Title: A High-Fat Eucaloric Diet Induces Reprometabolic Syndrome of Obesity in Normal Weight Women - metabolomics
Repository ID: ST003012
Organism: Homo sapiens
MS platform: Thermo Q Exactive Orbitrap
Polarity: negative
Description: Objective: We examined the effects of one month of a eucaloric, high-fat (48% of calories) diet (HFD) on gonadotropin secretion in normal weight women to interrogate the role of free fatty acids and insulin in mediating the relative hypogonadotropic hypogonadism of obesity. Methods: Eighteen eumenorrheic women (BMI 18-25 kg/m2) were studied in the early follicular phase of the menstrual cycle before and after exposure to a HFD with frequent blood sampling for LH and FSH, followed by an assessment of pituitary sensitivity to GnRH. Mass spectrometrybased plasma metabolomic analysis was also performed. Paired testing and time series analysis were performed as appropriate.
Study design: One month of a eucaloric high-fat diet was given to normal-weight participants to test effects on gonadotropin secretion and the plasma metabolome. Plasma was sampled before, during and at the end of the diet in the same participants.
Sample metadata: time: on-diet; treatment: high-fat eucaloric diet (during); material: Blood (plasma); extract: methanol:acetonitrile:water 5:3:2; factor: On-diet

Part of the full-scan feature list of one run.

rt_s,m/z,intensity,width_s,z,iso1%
183,219.088,1.4e5,7,-,-
183,267.233,1.3e5,3,-,-
183,145.059,1.1e5,10,-,-
183,106.028,1.1e5,2,-,-
183,149.035,8.0e4,5,-,-
183,389.336,1.8e5,9,-,-
183,451.325,1.4e5,8,-,-
183,389.331,1.3e5,5,-,-
183,239.060,1.2e5,8,-,-
183,779.571,1.2e5,14,-,-
183,535.405,1.1e5,15,-,-
183,816.577,1.1e5,13,-,-
183,449.295,1.1e5,8,-,-
183,293.180,1.0e5,10,-,-
183,778.565,9.9e4,7,-,-
183,366.268,9.6e4,5,-,-
183,241.217,8.9e4,8,-,-
183,351.203,8.3e4,7,-,-
183,752.558,8.1e4,5,-,-
183,418.344,7.5e4,7,-,-
183,611.384,4.0e5,16,1,43
183,137.034,3.0e5,75,-,-
183,152.045,2.8e5,9,-,-
183,121.059,2.7e5,9,-,-
183,701.594,2.3e5,19,1,50
183,534.354,2.3e5,24,-,-
183,131.009,2.2e5,6,-,-
183,671.351,1.8e5,12,1,47
183,158.974,1.7e5,17,-,-
183,167.020,1.6e5,9,-,-
183,340.204,1.6e5,26,-,-
183,598.371,1.5e5,14,-,-
183,133.943,1.5e5,6,-,-
183,116.034,1.3e5,10,-,-
183,657.335,1.2e5,19,-,-
183,76.986,1.2e5,30,-,-
183,139.061,1.1e5,5,-,-
183,852.567,1.1e5,7,-,-
183,117.931,1.1e5,10,-,-
183,795.575,1.1e5,9,-,-
183,190.061,1.0e5,15,-,-
183,891.595,9.8e4,6,-,-
183,267.100,9.6e4,3,-,-
183,128.009,9.5e4,14,-,-
183,94.979,9.4e4,6,-,-
183,688.582,9.2e4,7,-,-
183,114.008,8.9e4,5,-,-
183,793.551,8.3e4,6,-,-
183,259.095,7.7e4,5,-,-
183,168.077,7.2e4,3,-,-
183,112.039,7.1e4,3,-,-
183,141.066,7.0e4,8,-,-
183,96.019,7.0e4,4,-,-
183,124.998,6.7e4,4,-,-
184,389.283,1.7e5,13,-,-
184,244.084,1.1e5,46,-,-
184,262.085,8.8e4,3,-,-
184,284.127,8.3e4,7,-,-
184,127.000,3.2e5,20,-,-
184,473.385,1.8e5,14,-,-
184,866.583,1.7e5,8,-,-
184,876.577,1.2e5,18,-,-
184,389.288,1.1e5,5,-,-
184,365.219,9.9e4,5,-,-
184,277.184,9.3e4,4,-,-
185,160.051,3.9e5,14,-,-
185,597.368,3.2e5,8,-,-
185,785.670,1.1e5,17,-,-
185,580.360,1.0e5,9,-,-
185,117.931,1.0e5,17,-,-
185,922.492,1.0e5,8,-,-
185,861.550,1.0e5,3,-,-
185,835.533,1.0e5,9,-,-
185,749.533,6.7e4,3,-,-
185,126.066,6.7e4,4,-,-
185,493.390,1.8e5,3,-,-
185,599.545,1.4e5,4,-,-
185,309.122,7.7e4,2,-,-
186,612.332,1.1e5,9,-,-
186,765.557,7.5e4,5,-,-
186,341.270,1.1e5,4,-,-
186,137.082,9.4e4,18,-,-
186,151.070,8.3e4,4,-,-
186,315.254,7.2e4,2,-,-
186,298.156,6.4e4,4,-,-
186,123.066,1.9e5,9,-,-
186,148.014,8.6e4,5,-,-
187,540.436,1.1e5,2,-,-
187,160.087,9.7e4,20,-,-
187,317.127,8.5e4,4,-,-
187,491.375,1.5e5,2,-,-
187,389.275,7.9e4,4,-,-
187,885.551,3.8e5,18,-,-
187,593.373,3.1e5,7,1,42
187,751.548,1.7e5,7,-,-
187,613.561,1.3e5,8,-,-
187,509.362,9.1e4,4,-,-
187,887.558,7.3e4,7,-,-
188,425.364,3.9e5,3,1,22
188,155.001,3.4e5,17,-,-
188,742.540,2.6e5,24,-,-
188,115.039,1.2e5,17,-,-
188,701.538,1.0e5,14,-,-
188,389.331,8.7e4,2,-,-
188,277.184,7.7e4,3,-,-
188,115.075,6.2e4,4,-,-
189,137.046,4.1e5,9,-,-
189,67.029,3.5e5,9,-,-
189,124.014,3.2e5,2,-,-
189,93.027,1.9e5,5,-,-
189,231.100,1.8e5,37,-,-
189,303.111,1.2e5,8,-,-
189,121.014,9.8e4,2,-,-
189,151.025,9.6e4,5,-,-
189,245.116,9.5e4,5,-,-
189,94.979,8.8e4,10,-,-
189,151.070,8.8e4,4,-,-
189,133.998,8.5e4,3,-,-
189,101.034,8.2e4,3,-,-
189,215.093,7.8e4,8,-,-
189,389.289,7.0e4,4,-,-
189,259.095,6.7e4,3,-,-
189,217.120,6.6e4,2,-,-
190,293.179,8.1e4,4,-,-
190,449.295,7.4e4,8,-,-
190,599.544,2.1e5,2,-,-
190,403.307,1.1e5,2,-,-
190,315.254,1.1e5,1,-,-
190,585.529,7.1e4,6,-,-
191,417.323,1.8e5,2,-,-
191,580.361,9.8e4,7,-,-
191,451.326,8.3e4,7,-,-
191,375.319,6.4e4,3,-,-
191,119.035,3.8e5,3,-,-
191,159.999,1.1e5,4,-,-
191,205.966,5.8e4,2,-,-
192,539.432,8.9e4,3,-,-
192,743.544,7.0e4,9,-,-
192,207.088,8.6e4,15,-,-
192,298.156,7.8e4,5,-,-
192,167.035,6.2e4,2,-,-
192,204.052,8.0e4,5,-,-
192,778.565,7.9e4,9,-,-
192,220.084,7.5e4,4,-,-
192,329.270,7.2e4,9,-,-
193,212.077,9.7e4,2,-,-
193,284.127,9.7e4,2,-,-
193,248.080,9.1e4,9,-,-
193,365.219,9.1e4,5,-,-
193,133.943,8.9e4,8,-,-
193,185.070,8.7e4,7,-,-
193,320.138,8.3e4,11,-,-
193,344.138,7.2e4,7,-,-
193,209.083,7.2e4,2,-,-
193,140.939,7.1e4,3,-,-
193,795.574,6.8e4,3,-,-
193,271.095,6.6e4,3,-,-
193,134.893,6.3e4,3,-,-
193,613.560,1.0e5,6,-,-
193,117.932,1.0e5,8,-,-
193,306.122,8.8e4,13,-,-
193,521.390,6.5e4,5,-,-
193,110.023,7.7e4,4,-,-
194,299.099,1.2e5,10,-,-
194,106.051,1.1e5,3,-,-
194,206.076,9.0e4,14,-,-
194,83.026,8.3e4,5,-,-
194,124.058,7.7e4,5,-,-
194,280.096,6.9e4,5,-,-
194,101.034,8.1e4,4,-,-
194,159.941,6.1e4,6,-,-
194,241.217,1.0e5,8,-,-
194,185.027,8.5e4,7,-,-
194,887.557,6.7e4,5,-,-
196,142.015,9.3e4,3,-,-
196,213.053,9.2e4,4,-,-
196,140.939,7.8e4,3,-,-
196,672.353,6.3e4,4,-,-
196,151.070,6.3e4,3,-,-
196,509.362,5.9e4,3,-,-
197,748.528,7.5e4,4,-,-
197,617.482,6.1e4,3,-,-
197,168.077,5.6e4,5,-,-
197,688.582,9.1e4,10,-,-
197,116.893,7.4e4,6,-,-
197,115.075,7.1e4,3,-,-
197,922.491,6.9e4,5,-,-
197,378.294,5.3e4,1,-,-
197,583.257,2.1e5,3,-,-
197,293.180,7.6e4,4,-,-
198,96.044,4.8e4,3,-,-
198,176.065,7.5e4,3,-,-
198,365.219,5.7e4,4,-,-
199,835.533,9.3e4,11,-,-
199,294.111,8.3e4,9,-,-
199,212.077,7.1e4,2,-,-
199,228.108,6.7e4,3,-,-
199,280.095,6.2e4,3,-,-
199,109.014,6.0e4,2,-,-
199,91.012,9.2e4,4,-,-
